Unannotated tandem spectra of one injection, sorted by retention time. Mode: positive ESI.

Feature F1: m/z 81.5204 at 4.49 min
79.0173,1.000
79.5203,0.223

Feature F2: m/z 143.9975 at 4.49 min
79.0194,0.585
84.9586,0.596
85.9628,0.447
99.0418,0.617
101.9638,0.627
104.0137,0.542
117.0449,0.553
121.9698,0.436
122.0212,1.000
125.9809,0.479
131.9663,0.500
133.0603,0.660
143.9950,0.521

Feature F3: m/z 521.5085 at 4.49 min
165.0858,0.519
292.9952,0.489
312.9712,0.420
318.9543,0.473
346.9550,0.603
351.9725,0.427
410.0254,0.389
425.4583,0.450
426.2255,0.634
427.9717,0.427
462.8635,0.496
465.1419,0.397
470.0085,0.397
498.4993,1.000
498.7893,0.466
501.8267,0.481
507.5157,0.519
510.0237,0.405

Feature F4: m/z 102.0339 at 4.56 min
79.0175,0.660
88.0226,1.000
88.9920,0.053
90.0191,0.116
91.0311,0.149
97.0284,0.330
98.0296,0.161
99.0202,0.111
100.0298,0.123

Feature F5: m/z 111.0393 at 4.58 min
78.0029,0.558
79.0176,0.512
88.0063,0.520
88.0250,0.442
88.1145,0.124
90.0077,0.512
91.1051,0.209
96.0085,0.419
97.0275,0.837
97.0457,0.488
98.0334,0.512
99.0133,1.000
101.8555,0.341
102.0321,0.302

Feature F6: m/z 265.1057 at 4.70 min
130.9973,0.220
133.0648,0.161
133.9055,0.021
143.9978,0.203
149.0613,0.144
153.0270,0.161
161.1322,0.047
195.2416,0.114
206.1378,0.161
217.9547,0.242
220.1410,0.199
224.0045,0.271
226.9421,0.021
255.2002,0.212
261.0970,0.237
265.1040,1.000

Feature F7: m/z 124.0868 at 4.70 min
82.0200,0.533
91.0271,1.000
91.0537,0.897
112.0404,0.468
112.9789,0.676
114.0274,0.741
124.0883,0.883

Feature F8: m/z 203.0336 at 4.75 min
79.0210,1.000
83.0839,0.510
116.9716,0.442
131.8793,0.394
135.9678,0.404
138.9702,0.625
143.9977,0.846
151.0217,0.529
159.0041,0.404
161.0009,0.606
162.0060,0.404
169.9826,0.596
170.0682,0.567
179.0005,0.471
180.0235,0.471
191.1267,0.481
197.0094,0.567
200.0882,0.433

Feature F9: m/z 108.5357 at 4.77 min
86.0051,1.000

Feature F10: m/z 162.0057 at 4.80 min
84.9591,0.458
97.9918,0.490
101.0302,0.146
110.0666,0.427
120.0580,0.656
125.9852,0.490
127.9296,0.542
132.0460,0.760
135.0535,0.635
138.1160,0.219
139.9814,1.000
141.0734,0.615
142.0219,0.656
142.0954,0.188
143.1306,0.573
150.0848,0.604
152.0741,0.750
162.0065,0.948

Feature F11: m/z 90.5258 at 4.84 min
79.0166,0.453
79.5219,0.163
88.0229,1.000
88.5235,0.143
90.5229,0.205

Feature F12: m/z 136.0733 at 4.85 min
117.9584,0.150
122.0947,0.183
124.0489,0.175
125.0320,0.027
136.0735,1.000

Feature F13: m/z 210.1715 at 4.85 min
89.0593,0.292
90.9739,0.219
100.0983,1.000
101.1061,0.266
123.9714,0.197
126.0052,0.301
127.0518,0.236
130.0816,0.202
132.0916,0.223
138.1264,0.232
152.9505,0.313
165.1340,0.206
170.0940,0.292
185.0220,0.180
185.9887,0.275
193.1190,0.150
195.1273,0.189
198.9591,0.249

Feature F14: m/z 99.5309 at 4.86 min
77.9677,0.048
88.0229,1.000
96.0083,0.673
97.0279,0.385

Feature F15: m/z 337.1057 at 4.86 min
84.9610,0.105
143.9930,0.073
171.1355,0.092
180.8755,0.093
194.1041,0.085
214.1235,0.064
221.0504,0.075
223.0918,0.070
256.9595,0.064
265.2284,0.085
274.9124,0.071
276.2623,0.063
295.1496,0.076
313.1960,0.063
319.1954,0.076
322.1040,0.102
335.0923,0.064
337.1039,1.000

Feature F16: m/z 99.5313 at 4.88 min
79.0175,1.000
87.0018,0.425
97.0266,0.792
97.9899,0.528

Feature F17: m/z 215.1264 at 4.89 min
95.0852,0.666
97.9899,0.552
104.0521,1.000
105.0589,0.609
123.1185,0.276
129.0588,0.747
149.9412,0.678
158.9289,0.057
170.9691,0.057
197.0150,0.655
198.0372,0.437
200.0798,0.598

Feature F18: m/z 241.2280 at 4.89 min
126.9511,0.574
155.0726,0.340
158.1153,0.404
159.9331,0.713
160.9807,0.458
165.9553,0.053
167.0661,0.511
168.0492,0.596
172.9505,0.372
176.9609,0.553
179.1123,0.521
181.1724,0.234
182.9967,0.787
185.0546,0.596
218.9566,0.106
223.1689,0.489
241.2283,1.000

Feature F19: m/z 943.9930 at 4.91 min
290.9967,0.542
297.2055,0.438
365.9306,0.396
411.1079,0.552
424.0188,0.406
520.1158,0.531
538.1342,0.406
563.7337,0.490
567.8907,0.760
639.7640,0.583
677.7875,0.521
685.5895,0.521
745.9809,0.406
756.4161,0.552
785.9532,0.448
839.3932,0.396
863.5267,0.406
943.9918,1.000

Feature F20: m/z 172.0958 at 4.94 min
84.0452,0.543
85.0268,0.457
114.0920,0.630
114.1077,0.707
114.1354,0.598
126.0385,0.457
129.9522,0.696
131.9361,0.196
133.0621,0.489
142.9948,0.565
149.9750,0.511
150.0107,0.630
151.0776,0.707
152.9823,0.446
155.1069,1.000
161.0813,0.685
169.9823,0.533
172.0943,0.880

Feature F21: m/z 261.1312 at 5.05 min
123.0590,0.254
124.9520,0.228
144.9897,0.316
145.1022,0.238
162.0067,0.207
172.1045,0.244
175.1145,0.270
178.9981,0.238
183.0426,0.373
196.9733,0.238
197.0096,0.238
201.0260,0.270
202.9900,0.389
214.9332,0.249
220.0496,0.409
221.0180,0.347
240.9072,0.238
261.1301,1.000

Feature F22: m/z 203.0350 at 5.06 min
97.9900,0.331
117.9262,0.358
125.0342,0.399
130.0602,0.291
138.0904,0.318
139.9823,0.365
143.9949,1.000
144.9921,0.372
148.0992,0.344
160.9871,0.534
162.0143,0.358
167.1434,0.439
178.9954,0.365
179.9756,0.277
180.0450,0.378
186.0270,0.331
192.0791,0.446
194.9083,0.277

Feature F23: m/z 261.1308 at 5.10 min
115.9715,0.250
119.0492,0.185
134.0110,0.196
143.9975,0.227
144.9917,0.161
162.0017,0.350
175.0693,0.223
200.1020,0.185
202.0105,0.165
203.0263,0.177
204.9686,0.196
212.0856,0.196
218.1244,0.235
221.0500,0.196
239.1047,0.188
242.1456,0.169
259.2363,0.177
261.1327,1.000

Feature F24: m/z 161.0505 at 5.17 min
84.9592,0.526
97.9900,0.263
101.0023,0.728
101.9517,0.412
103.0467,0.377
103.0689,0.044
119.0299,0.562
119.9928,0.333
120.0080,0.088
139.9894,0.570
141.9557,0.447
144.1028,0.202
147.0354,1.000
148.0533,0.132
156.0423,0.079
158.0230,0.579

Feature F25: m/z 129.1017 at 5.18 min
114.0231,0.313
118.0407,0.280
119.0324,0.533
129.1027,1.000

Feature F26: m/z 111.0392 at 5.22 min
79.0156,0.251
88.0228,0.700
97.0081,0.202
97.0281,1.000
99.0127,0.345
100.0313,0.207

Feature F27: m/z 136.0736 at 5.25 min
113.2494,0.104
126.0276,0.050
136.0746,1.000

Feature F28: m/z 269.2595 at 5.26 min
101.0602,0.306
105.0706,0.250
135.0143,0.137
138.9092,0.175
155.0849,0.206
172.0965,0.288
186.1108,0.506
187.1130,0.344
198.8471,0.175
204.0534,0.188
213.1528,0.319
226.2505,0.262
227.0317,0.200
232.1378,0.325
233.2023,0.094
236.1811,0.262
267.2363,0.400
269.2609,1.000

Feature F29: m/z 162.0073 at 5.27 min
79.9463,0.312
83.0875,0.624
84.9555,0.459
89.0612,0.413
116.0681,0.266
116.9673,0.404
121.9696,0.367
130.9835,0.468
137.9852,0.468
139.9831,0.560
143.9987,1.000
147.0364,0.495
151.0876,0.550
159.9707,0.303
160.0663,0.110

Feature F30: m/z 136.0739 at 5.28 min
102.8952,0.026
105.0299,0.026
123.0412,0.326
124.0546,0.275
130.9630,0.352
136.0725,1.000

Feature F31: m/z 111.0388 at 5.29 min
96.0063,0.549
97.0274,1.000
99.0129,0.522
100.0295,0.496

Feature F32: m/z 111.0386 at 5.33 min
77.9972,0.789
87.9406,0.972
88.0226,0.887
95.1197,0.070
97.0317,0.873
98.0073,0.986
99.9755,0.310
100.0153,0.620
107.0174,0.958
109.0113,0.732
109.0385,1.000

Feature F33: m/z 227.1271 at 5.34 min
83.0854,1.000
84.0888,0.487
101.0899,0.470
116.9734,0.402
144.0975,0.137
144.9939,0.299
153.0584,0.530
155.1241,0.214
167.0348,0.222
177.1243,0.342
179.0000,0.376
186.9249,0.479
205.0309,0.325
224.9538,0.547

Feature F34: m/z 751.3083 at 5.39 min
187.0637,0.149
320.8413,0.104
334.8695,0.109
336.8845,0.114
437.1944,1.000
438.1998,0.176
439.1878,0.134
441.8680,0.119
469.8128,0.102
504.0185,0.102
510.1431,0.124
516.9870,0.114
572.1148,0.114
621.4706,0.161
635.2456,0.131
635.7267,0.129
661.9435,0.134
694.2735,0.156

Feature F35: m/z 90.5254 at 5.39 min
77.9165,0.111
79.0162,0.685
87.9593,0.117
87.9872,0.106
88.0230,1.000
88.0880,0.052

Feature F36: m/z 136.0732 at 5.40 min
117.9604,0.268
136.0739,1.000

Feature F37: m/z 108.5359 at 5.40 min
97.5021,0.304
98.5099,1.000

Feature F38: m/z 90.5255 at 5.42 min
79.0180,0.367
88.0225,1.000
88.0675,0.068

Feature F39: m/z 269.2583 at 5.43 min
97.9897,0.337
135.0117,0.309
135.0810,0.280
138.0947,0.349
154.0564,0.292
154.9956,0.223
186.8082,0.509
204.9970,0.263
224.1408,0.217
226.2621,0.251
227.2501,0.332
233.0653,0.246
237.0860,0.246
238.1372,0.292
245.0967,0.360
248.0062,0.263
248.0500,0.246
269.2580,1.000

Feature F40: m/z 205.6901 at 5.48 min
84.9590,0.639
101.9794,0.542
120.1101,0.472
133.0276,0.681
135.1596,0.722
145.0251,0.778
148.0842,0.667
163.1063,0.528
165.1158,1.000
175.0350,0.597
181.9891,0.542
184.1935,0.736
186.9604,0.556
187.0555,0.889
193.9734,0.194
198.1884,0.486

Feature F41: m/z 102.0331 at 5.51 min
79.0156,0.585
88.0217,1.000
97.0254,0.354
100.0274,0.160

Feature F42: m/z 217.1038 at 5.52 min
97.9918,0.271
129.9864,0.346
153.9949,0.160
154.9660,0.197
165.0037,0.165
169.0997,0.223
176.9687,0.176
187.1048,0.165
205.0229,0.335
208.1118,0.229
217.1071,1.000

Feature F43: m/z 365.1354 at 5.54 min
95.0871,0.330
171.1433,0.320
201.8978,0.340
234.9361,0.258
237.1109,0.242
238.9606,0.232
250.9648,0.278
267.0121,0.242
275.0375,0.258
284.0289,0.232
286.9178,0.304
292.3009,0.211
321.1340,0.232
329.9007,0.242
335.9297,0.227
341.9141,0.211
363.2206,0.232
365.1362,1.000

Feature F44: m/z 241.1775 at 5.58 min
83.0202,0.135
117.9949,0.202
156.1684,0.145
160.9853,0.123
164.9471,0.048
172.0960,0.105
177.1825,0.048
183.1306,0.120
185.1000,0.081
213.1434,0.090
215.0081,0.123
218.1035,0.033
219.9956,0.151
223.0851,0.154
224.0363,0.096
230.0547,0.133
233.1895,0.145
241.1763,1.000

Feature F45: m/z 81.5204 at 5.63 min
79.0174,1.000

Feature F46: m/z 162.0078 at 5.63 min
84.9609,0.398
122.0573,0.398
139.9822,0.258
143.9881,0.414
156.1314,0.320
162.0089,1.000

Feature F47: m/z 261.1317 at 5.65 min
94.0584,0.289
133.0440,0.094
143.9973,0.384
162.0065,0.327
163.0685,0.157
170.9898,0.321
183.9796,0.271
186.0023,0.226
186.1135,0.271
202.1013,0.264
204.1045,0.220
219.0065,0.151
219.9962,0.377
226.0382,0.208
232.0772,0.277
235.0428,0.164
256.0423,0.264
261.1312,1.000

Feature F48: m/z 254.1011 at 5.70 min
83.9727,0.504
87.0429,0.803
93.0664,0.453
144.9924,0.385
158.0308,0.402
172.0972,0.692
172.1180,0.496
176.0633,0.479
181.9847,0.291
190.9625,0.359
195.0059,0.291
196.9124,0.273
213.9699,0.427
214.1183,0.291
233.1302,0.273
239.1487,0.496
252.1166,0.521
254.1012,1.000

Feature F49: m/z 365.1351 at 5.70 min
126.1262,0.333
134.0968,0.489
136.9460,0.333
172.1023,0.355
186.1413,0.296
211.1727,0.407
217.0345,0.319
220.0560,0.326
286.8885,0.385
297.9716,0.311
302.1042,0.393
317.1535,0.355
320.2592,0.370
322.1620,0.526
335.7669,0.400
357.2483,0.415
363.1573,0.311
365.1358,1.000

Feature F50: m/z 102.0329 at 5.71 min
79.0168,0.223
88.0229,1.000
91.0273,0.080
97.0303,0.132
100.0298,0.097

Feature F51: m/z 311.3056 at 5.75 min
97.1067,0.448
126.0885,0.424
179.1744,0.360
191.0480,0.464
209.1181,0.360
213.8889,0.384
230.8866,0.696
232.8969,0.496
240.1280,0.384
249.2619,0.448
279.1228,0.368
282.0602,0.312
288.9029,0.408
295.2842,0.312
296.8955,0.568
309.1326,0.312
309.3004,0.400
311.3090,1.000

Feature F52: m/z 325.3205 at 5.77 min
125.0322,0.408
125.0944,0.277
151.1491,0.392
159.0872,0.400
160.0365,0.492
199.1505,0.285
223.0476,0.338
224.1595,0.338
224.8984,0.254
252.2269,0.369
261.2194,0.369
266.0325,0.315
287.0061,0.431
289.0576,0.415
316.9514,0.285
323.3082,0.315
323.3333,0.308
325.3242,1.000

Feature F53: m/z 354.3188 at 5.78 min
85.1042,0.653
99.0696,0.758
125.1278,0.463
192.1152,0.695
240.0781,0.432
276.9936,0.642
279.2450,0.758
295.1945,0.474
295.2902,0.453
313.0874,0.495
313.2106,0.674
325.3312,0.642
331.0653,0.537
331.1933,0.505
331.9377,0.474
349.3220,0.484
349.9131,0.516
354.3154,1.000

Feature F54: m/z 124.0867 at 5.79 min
82.0215,0.165
124.0873,1.000

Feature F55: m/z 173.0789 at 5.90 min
111.0555,0.547
114.0953,0.500
132.0072,0.377
132.0506,0.368
143.9954,0.330
152.0177,0.773
162.0318,0.311
173.0777,1.000

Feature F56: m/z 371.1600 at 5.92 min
163.0052,0.512
168.0029,0.318
177.1117,0.295
198.0966,0.318
215.1197,0.411
223.0235,0.302
258.7218,0.659
259.1313,0.333
279.9958,0.349
292.0258,0.411
299.8615,0.488
314.1608,0.326
315.1695,0.318
335.2088,0.326
337.2175,0.333
339.3311,0.318
360.1053,0.535
371.1653,1.000

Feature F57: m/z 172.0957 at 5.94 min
88.9487,0.636
90.9038,0.779
94.0604,0.623
109.0989,0.493
114.0904,0.701
132.0026,0.442
136.1255,1.000
142.9285,0.065
147.9927,0.831
149.9412,0.701
150.0143,0.753
150.8995,0.571
153.1228,0.454
154.9637,0.675

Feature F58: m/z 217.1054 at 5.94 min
87.0426,0.390
100.0414,0.452
105.0340,0.363
133.9307,0.301
144.1027,0.247
145.0757,0.397
158.0828,0.356
173.1022,0.336
174.9539,0.356
178.9660,0.315
188.9123,0.349
189.0900,0.329
197.9846,0.466
199.1024,0.343
203.0181,0.110
205.0828,0.171
213.9635,0.233
217.1021,1.000

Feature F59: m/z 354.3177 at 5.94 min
91.0612,0.277
95.0154,0.200
105.0686,0.205
113.0887,0.251
163.0026,0.226
166.8632,0.246
216.9225,0.328
217.0251,0.210
271.1344,0.282
272.1568,0.318
293.9621,0.210
295.1974,0.256
314.2966,0.251
315.1058,0.246
329.8719,0.302
331.3054,1.000
352.2891,0.261
354.3164,0.800

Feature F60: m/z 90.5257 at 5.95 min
79.0174,0.440
88.0061,0.185
88.0226,1.000
88.5254,0.148

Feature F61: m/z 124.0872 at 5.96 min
79.0157,0.113
82.0235,0.227
83.0603,0.057
91.0081,0.101
100.0341,0.133
102.0178,0.119
113.9657,0.059
124.0868,1.000

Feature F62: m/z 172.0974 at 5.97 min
84.9610,0.551
87.0407,0.870
95.0638,0.623
110.9780,0.667
114.0888,0.594
116.0574,1.000
132.0049,0.711
132.1054,0.609
150.0191,0.435
155.1394,0.739
172.1002,0.536

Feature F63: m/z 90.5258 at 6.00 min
79.0179,0.498
88.0216,1.000
88.5196,0.102
90.5284,0.179

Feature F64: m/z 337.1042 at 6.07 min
99.9798,0.092
137.1317,0.086
148.0943,0.101
153.1179,0.099
167.0096,0.152
213.1151,0.121
219.9787,0.112
221.9469,0.114
224.0877,0.090
234.8692,0.090
238.9053,0.094
251.1665,0.147
259.9608,0.121
283.1002,0.125
299.1697,0.105
317.2730,0.086
319.1669,0.081
337.1061,1.000

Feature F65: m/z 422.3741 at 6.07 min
147.1112,0.135
248.2071,0.133
296.1918,0.126
316.3317,0.147
319.8564,0.121
348.3271,0.213
349.3398,0.140
350.3394,0.490
351.3457,0.135
358.3019,0.193
361.2794,0.142
376.3198,0.343
377.3221,0.321
379.3682,0.157
393.3517,0.292
396.8629,0.130
405.3241,0.123
422.3712,1.000

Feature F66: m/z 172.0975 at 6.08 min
88.9543,0.471
111.9983,0.216
114.0918,1.000
129.1424,0.373
132.0036,0.569
148.9714,0.245
172.0950,0.539

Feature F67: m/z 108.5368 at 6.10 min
76.9997,0.397
98.3640,0.397
98.5100,1.000

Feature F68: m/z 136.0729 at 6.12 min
115.0420,0.259
117.9583,0.184
125.0272,0.219
133.0552,0.308
136.0725,1.000

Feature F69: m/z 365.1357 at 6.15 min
104.1068,0.230
133.0875,0.274
172.1017,0.243
172.9060,0.248
185.0301,0.279
213.0627,0.261
229.0733,0.186
235.1525,0.212
256.9306,0.265
297.0550,0.257
311.9232,0.208
341.2526,0.186
343.0031,0.181
347.2099,0.199
350.3288,0.168
363.1977,0.217
363.2432,0.248
365.1382,1.000

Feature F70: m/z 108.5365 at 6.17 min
98.0116,1.000
98.0254,0.938
101.0583,0.891

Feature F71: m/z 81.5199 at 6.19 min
79.0193,1.000
79.0918,0.507

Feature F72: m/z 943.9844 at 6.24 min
139.0491,0.394
224.0714,0.326
313.1518,0.303
371.1618,0.318
399.1769,0.326
405.2576,0.333
420.2711,0.386
433.9988,0.348
499.0743,0.326
524.8262,0.371
622.3361,0.371
699.3723,0.356
702.9786,0.303
793.6828,0.341
799.0241,0.341
822.9106,0.341
866.6046,0.379
943.9913,1.000

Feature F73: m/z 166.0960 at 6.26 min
84.9564,0.141
106.0262,0.141
110.0684,0.177
124.0874,1.000
125.0689,0.145
125.0921,0.472
125.9334,0.185
125.9851,0.177
126.0829,0.157
143.0563,0.294
143.9972,0.367
151.0186,0.052
166.0964,0.621

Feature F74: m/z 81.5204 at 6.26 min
79.0178,1.000
79.5181,0.373

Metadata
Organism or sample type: Pan troglodytes
MS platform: maXis
Preparation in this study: Skin swabs extracted; C18 reversed-phase LC-MS/MS, positive mode, maXis qTOF.
Study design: Skin swabs from Hadza people and from chimpanzees, plus environmental items such as repellents, were profiled by untargeted LC-MS/MS. The design compares skin of different body sites and species against control blanks.
Run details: material: skin swab; method: C18 reversed-phase, positive mode, maXis
Study: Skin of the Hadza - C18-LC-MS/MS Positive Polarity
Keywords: food, honey, plants, environment
